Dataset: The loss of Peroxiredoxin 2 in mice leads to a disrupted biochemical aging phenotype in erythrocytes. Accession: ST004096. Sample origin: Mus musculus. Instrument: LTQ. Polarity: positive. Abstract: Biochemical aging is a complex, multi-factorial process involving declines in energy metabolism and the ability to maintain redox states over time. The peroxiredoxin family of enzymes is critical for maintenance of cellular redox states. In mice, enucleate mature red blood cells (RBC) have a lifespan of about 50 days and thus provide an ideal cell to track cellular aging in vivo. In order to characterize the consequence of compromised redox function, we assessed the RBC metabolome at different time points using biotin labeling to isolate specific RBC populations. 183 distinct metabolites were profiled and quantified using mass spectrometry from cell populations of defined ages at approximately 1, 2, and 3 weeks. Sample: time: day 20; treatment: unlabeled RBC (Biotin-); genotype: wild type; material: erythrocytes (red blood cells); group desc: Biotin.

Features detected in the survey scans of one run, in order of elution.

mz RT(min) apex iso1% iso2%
459.4 5.11 3.8e4 - -
347.2 5.11 2.7e4 - -
575.4 5.11 2.1e4 - -
856.4 5.11 1.4e4 - -
573.4 5.11 1.2e4 - -
423.3 5.12 8.2e4 - -
440.2 5.12 6.2e4 - -
273.2 5.12 5.6e4 - -
310.2 5.12 5.4e4 - -
458.2 5.12 5.1e4 - -
335.2 5.12 3.7e4 - -
413.6 5.12 3.0e4 - -
286.2 5.12 2.8e4 - -
704.4 5.12 2.0e4 - -
758.3 5.12 1.9e4 - -
463.1 5.12 1.9e4 - -
838.3 5.12 1.8e4 - -
481.1 5.12 1.6e4 - -
485.3 5.12 1.4e4 - -
540.2 5.12 1.3e4 - -
835.1 5.12 8.1e4 - -
825.1 5.12 6.8e4 - -
172.3 5.12 5.8e4 - -
827.8 5.12 5.4e4 - -
663.5 5.12 4.9e4 - -
806.6 5.12 4.6e4 - -
824.3 5.12 4.3e4 - -
840.1 5.12 3.7e4 - -
312.4 5.12 3.6e4 - -
808.4 5.12 3.3e4 - -
816.5 5.12 2.6e4 - -
829.9 5.12 2.4e4 - -
714.2 5.12 2.4e4 - -
620.5 5.12 2.3e4 - -
707.5 5.12 2.2e4 - -
756.5 5.12 2.1e4 - -
753.7 5.12 2.0e4 - -
470.2 5.12 1.9e4 - -
650.6 5.12 1.8e4 60 -
457.5 5.12 1.8e4 - -
688.0 5.12 1.8e4 - -
456.5 5.12 1.7e4 - -
628.1 5.12 1.6e4 - -
565.5 5.12 1.4e4 - -
767.3 5.12 1.4e4 - -
105.1 5.12 1.2e4 - -
648.5 5.12 1.1e4 - -
414.5 5.13 4.1e4 - -
619.3 5.13 2.8e4 - -
517.4 5.13 2.1e4 - -
615.3 5.13 2.0e4 - -
525.8 5.13 1.8e4 - -
643.2 5.13 1.4e4 - -
660.7 5.14 7.7e4 - -
430.4 5.14 6.6e4 - -
333.2 5.14 5.6e4 - -
776.4 5.14 4.6e4 - -
860.2 5.14 4.4e4 - -
859.0 5.14 4.4e4 - -
307.2 5.14 4.2e4 - -
678.5 5.14 4.0e4 - -
658.4 5.14 3.6e4 - -
408.3 5.14 3.4e4 - -
450.1 5.14 3.3e4 - -
374.3 5.14 2.8e4 - -
378.3 5.14 2.6e4 - -
618.0 5.14 2.5e4 - -
551.3 5.14 2.3e4 54 -
578.7 5.14 2.3e4 - -
611.1 5.14 2.3e4 - -
689.4 5.14 1.9e4 - -
522.6 5.14 1.9e4 - -
464.2 5.14 1.9e4 - -
470.9 5.14 1.8e4 - -
705.3 5.14 1.8e4 - -
609.3 5.14 1.8e4 - -
144.2 5.14 1.8e4 - -
657.3 5.14 1.8e4 - -
729.3 5.14 1.7e4 - -
495.5 5.14 1.6e4 - -
590.7 5.14 1.5e4 - -
660.2 5.14 1.2e4 - -
367.2 5.14 8.5e4 - -
257.3 5.14 5.7e4 - -
306.1 5.14 5.6e4 - -
748.4 5.14 5.1e4 - -
353.5 5.14 4.7e4 - -
336.3 5.14 4.3e4 - -
532.9 5.14 3.7e4 - -
221.2 5.14 3.3e4 - -
331.1 5.14 3.0e4 - -
656.6 5.14 2.2e4 - -
340.3 5.14 2.2e4 - -
520.6 5.14 2.1e4 - -
526.6 5.14 2.0e4 - -
546.4 5.14 1.7e4 - -
770.6 5.14 1.6e4 - -
530.2 5.14 1.6e4 - -
553.7 5.14 1.5e4 - -
577.2 5.14 1.4e4 - -
572.3 5.14 1.2e4 - -
387.3 5.15 7.4e4 - -
405.1 5.15 7.0e4 - -
409.3 5.15 5.4e4 - -
388.4 5.15 5.0e4 - -
718.3 5.15 3.4e4 - -
323.3 5.15 3.4e4 - -
314.2 5.15 3.1e4 - -
702.4 5.15 2.8e4 - -
760.9 5.15 2.5e4 - -
371.2 5.15 2.3e4 - -
525.2 5.15 2.3e4 - -
905.0 5.15 2.2e4 - -
539.0 5.15 1.3e4 - -
328.2 5.16 4.2e4 - -
271.2 5.16 4.0e4 - -
671.5 5.16 3.7e4 - -
290.1 5.16 3.6e4 - -
609.9 5.16 3.5e4 - -
749.9 5.16 3.1e4 - -
853.7 5.16 2.8e4 - -
616.7 5.16 2.8e4 - -
555.4 5.16 1.8e4 - -
630.5 5.16 1.5e4 - -
243.1 5.16 7.0e4 - -
329.2 5.16 6.8e4 - -
784.4 5.16 6.7e4 62 -
319.2 5.16 6.4e4 - -
292.2 5.16 6.2e4 - -
672.2 5.16 4.4e4 - -
693.7 5.16 3.5e4 - -
432.8 5.16 3.5e4 - -
541.4 5.16 3.1e4 - -
524.3 5.16 2.8e4 - -
379.8 5.16 2.7e4 - -
615.7 5.16 2.7e4 - -
486.3 5.16 2.0e4 - -
831.3 5.16 1.8e4 - -
628.5 5.16 1.7e4 - -
651.7 5.16 1.2e4 - -
434.5 5.17 6.3e4 - -
677.8 5.17 5.7e4 - -
621.5 5.17 4.6e4 - -
859.3 5.17 4.3e4 - -
403.4 5.17 3.9e4 - -
478.8 5.17 3.9e4 - -
503.6 5.17 3.6e4 - -
754.6 5.17 3.2e4 - -
370.3 5.17 3.1e4 - -
622.7 5.17 3.1e4 - -
406.3 5.17 3.1e4 - -
451.6 5.17 2.9e4 - -
734.4 5.17 2.8e4 - -
817.7 5.17 2.6e4 - -
469.6 5.17 2.6e4 - -
536.3 5.17 2.4e4 - -
804.6 5.17 2.4e4 - -
533.4 5.17 2.2e4 - -
721.7 5.17 2.0e4 - -
691.7 5.17 2.0e4 - -
616.4 5.17 2.0e4 - -
162.1 5.17 1.5e4 - -
580.4 5.17 1.4e4 - -
507.5 5.17 1.2e4 - -
398.2 5.18 7.7e4 - -
786.5 5.18 4.9e4 - -
755.4 5.18 4.4e4 - -
350.5 5.18 4.3e4 - -
833.3 5.18 3.6e4 - -
633.5 5.18 2.1e4 - -
703.7 5.18 1.6e4 - -
175.1 5.18 7.1e4 - -
477.3 5.18 7.1e4 - -
472.3 5.18 7.1e4 - -
466.1 5.18 4.3e4 - -
163.2 5.18 3.4e4 - -
637.4 5.18 3.0e4 - -
475.4 5.18 2.4e4 - -
681.3 5.18 1.7e4 - -
549.0 5.18 1.1e4 - -
777.3 5.19 7.4e4 - -
207.1 5.19 6.1e4 - -
315.2 5.19 4.7e4 - -
343.3 5.19 4.5e4 - -
903.8 5.19 4.1e4 - -
443.5 5.19 2.5e4 - -
686.3 5.19 2.2e4 - -
727.8 5.19 1.9e4 - -
875.0 5.19 1.5e4 - -
213.3 5.19 6.9e4 - -
667.6 5.19 6.8e4 - -
768.5 5.19 6.4e4 54 20
459.3 5.19 5.8e4 27 -
808.2 5.19 4.7e4 - -
716.6 5.19 4.7e4 - -
458.2 5.19 4.3e4 - -
871.3 5.19 3.8e4 - -
767.4 5.19 3.6e4 - -
158.2 5.19 3.1e4 - -
819.4 5.19 2.9e4 - -
800.4 5.19 2.7e4 - -
711.2 5.19 2.5e4 - -
905.3 5.19 2.3e4 - -
486.3 5.19 2.2e4 - -
714.4 5.19 1.8e4 - -
725.4 5.19 1.6e4 - -
342.2 5.20 5.9e4 - -
663.6 5.20 5.7e4 53 -
489.3 5.20 5.1e4 - -
344.3 5.20 5.1e4 - -
423.9 5.20 4.0e4 - -
340.0 5.20 4.0e4 - -
665.6 5.20 4.0e4 - -
463.9 5.20 3.7e4 - -
444.2 5.20 3.7e4 - -
793.1 5.20 3.2e4 - -
736.2 5.20 3.2e4 - -
364.2 5.20 2.9e4 - -
487.4 5.20 2.8e4 - -
467.1 5.20 2.7e4 - -
349.5 5.20 2.5e4 - -
715.8 5.20 2.4e4 - -
563.8 5.20 2.0e4 - -
709.6 5.20 2.0e4 - -
788.7 5.20 2.0e4 - -
643.1 5.20 1.8e4 - -
659.3 5.20 1.7e4 - -
496.5 5.20 1.5e4 - -
740.2 5.21 8.5e4 39 -
790.3 5.21 8.3e4 - -
321.4 5.21 7.4e4 - -
644.2 5.21 4.6e4 - -
319.4 5.21 4.2e4 - -
740.9 5.21 4.0e4 - -
752.7 5.21 1.8e4 - -
320.3 5.21 8.2e4 - -
809.7 5.21 6.4e4 - -
235.2 5.21 4.9e4 - -
690.7 5.21 3.0e4 - -
702.7 5.21 2.6e4 - -
679.4 5.21 2.6e4 - -
191.1 5.21 2.0e4 - -
226.1 5.21 1.8e4 - -
225.2 5.22 2.7e4 - -
822.3 5.22 2.5e4 - -
221.2 5.22 2.3e4 - -
194.2 5.22 1.9e4 - -
658.0 5.22 1.7e4 - -
196.1 5.23 6.1e4 - -
176.2 5.23 2.0e4 - -
722.7 5.23 1.6e4 - -
368.3 5.23 8.2e4 - -
366.4 5.23 7.2e4 - -
824.3 5.23 5.7e4 - -
341.3 5.23 4.9e4 - -
823.4 5.23 4.8e4 - -
393.3 5.23 4.2e4 - -
601.3 5.23 4.0e4 - -
822.7 5.23 3.9e4 - -
249.2 5.23 3.4e4 - -
211.2 5.23 3.1e4 - -
594.3 5.23 3.1e4 - -
791.5 5.23 2.9e4 - -
124.2 5.23 2.6e4 - -
841.5 5.23 2.6e4 - -
502.2 5.23 2.5e4 - -
485.2 5.23 2.5e4 - -
726.3 5.23 2.4e4 - -
600.4 5.23 2.3e4 - -
866.5 5.23 2.3e4 - -
580.3 5.23 2.3e4 - -
719.4 5.23 2.2e4 - -
132.2 5.23 2.1e4 - -
192.1 5.23 1.9e4 - -
495.3 5.23 1.8e4 - -
592.3 5.23 1.3e4 - -
576.4 5.23 1.1e4 - -
165.0 5.24 7.8e4 - -
363.2 5.24 7.3e4 - -
413.2 5.24 6.8e4 - -
450.1 5.24 4.8e4 - -
265.2 5.24 4.6e4 - -
242.3 5.24 3.9e4 - -
212.2 5.24 3.3e4 - -
263.2 5.24 3.0e4 - -
240.2 5.24 2.3e4 - -
266.2 5.24 2.2e4 - -
549.3 5.24 2.1e4 - -
567.5 5.24 2.0e4 - -
491.5 5.24 1.9e4 - -
596.3 5.24 1.2e4 - -
388.3 5.25 4.2e4 - -
291.5 5.25 3.9e4 - -
691.6 5.25 2.3e4 - -
548.3 5.25 2.2e4 - -
805.9 5.25 5.8e4 - -
838.8 5.25 5.3e4 - -
590.0 5.25 4.5e4 - -
784.0 5.25 4.4e4 64 -
787.4 5.25 3.6e4 - -
782.7 5.25 2.9e4 - -
595.4 5.25 1.9e4 - -
282.2 5.25 1.9e4 - -
508.3 5.25 1.8e4 - -
876.6 5.25 1.7e4 - -
592.6 5.25 1.6e4 - -
454.1 5.26 7.9e4 - -
168.2 5.26 5.4e4 - -
483.1 5.26 4.2e4 - -
255.2 5.26 4.1e4 - -
674.4 5.26 3.6e4 - -
281.2 5.26 3.4e4 - -
310.2 5.26 3.2e4 - -
745.8 5.26 3.1e4 - -
635.7 5.26 3.1e4 - -
818.3 5.26 2.6e4 - -
768.1 5.26 2.2e4 - -
486.3 5.26 1.6e4 - -
473.5 5.26 1.5e4 - -
788.4 5.27 5.3e4 46 -
277.1 5.27 4.4e4 - -
524.6 5.27 2.6e4 - -
535.7 5.27 2.3e4 - -
573.2 5.27 2.0e4 - -
337.3 5.27 6.4e4 - -
373.1 5.27 5.9e4 - -
806.9 5.27 5.7e4 - -
756.2 5.27 4.8e4 - -
267.2 5.27 4.8e4 - -
840.0 5.27 4.6e4 - -
575.5 5.27 4.0e4 - -
518.3 5.27 2.7e4 - -
340.3 5.27 2.7e4 - -
591.5 5.27 2.5e4 - -
737.6 5.27 2.5e4 - -
796.4 5.27 2.4e4 - -
642.8 5.27 2.0e4 - -
752.6 5.28 8.2e4 - -
756.9 5.28 7.3e4 - -
751.5 5.28 5.3e4 - -
750.6 5.28 4.5e4 - -
759.3 5.28 4.1e4 - -
758.4 5.28 3.7e4 - -
552.2 5.28 3.2e4 - -
641.5 5.28 2.8e4 - -
557.4 5.28 2.3e4 - -
879.7 5.28 1.9e4 - -
615.6 5.28 1.8e4 - -
523.3 5.28 1.7e4 - -
134.2 5.28 1.7e4 - -
227.2 5.29 6.1e4 - -
481.4 5.29 5.8e4 - -
717.1 5.29 5.7e4 - -
296.2 5.29 5.4e4 - -
855.6 5.29 5.0e4 - -
747.1 5.29 4.8e4 - -
224.2 5.29 3.5e4 - -
763.3 5.29 2.5e4 - -
887.3 5.29 2.1e4 - -
499.5 5.29 2.0e4 - -
843.5 5.29 1.8e4 - -
494.7 5.29 1.5e4 - -
722.9 5.29 5.4e4 - -
294.3 5.29 4.0e4 - -
720.9 5.29 3.7e4 - -
334.2 5.29 3.5e4 - -
688.6 5.29 3.4e4 - -
593.6 5.29 2.8e4 - -
800.7 5.29 1.6e4 - -
834.4 5.30 6.6e4 - -
802.5 5.30 6.1e4 33 -
832.3 5.30 5.9e4 - -
387.3 5.30 5.7e4 - -
712.8 5.30 4.9e4 66 -
851.4 5.30 4.6e4 - -
795.7 5.30 3.8e4 - -
710.6 5.30 3.4e4 53 -
801.5 5.30 3.1e4 - -
698.9 5.30 3.1e4 - -
784.4 5.30 3.1e4 - -
687.6 5.30 3.0e4 - -
738.5 5.30 2.8e4 - -
762.4 5.30 2.6e4 - -
724.8 5.30 2.5e4 - -
878.9 5.30 2.1e4 - -
731.4 5.30 2.1e4 - -
870.2 5.30 1.6e4 - -
927.9 5.30 1.2e4 - -
566.5 5.30 1.2e4 - -
723.3 5.31 8.6e4 - -
438.4 5.31 7.5e4 - -
852.1 5.31 5.4e4 - -
851.0 5.31 4.5e4 - -
727.7 5.31 4.4e4 - -
744.6 5.31 4.4e4 - -
798.4 5.31 3.9e4 - -
698.2 5.31 3.7e4 - -
457.3 5.31 3.5e4 - -
498.1 5.31 3.2e4 - -
333.2 5.31 2.9e4 - -
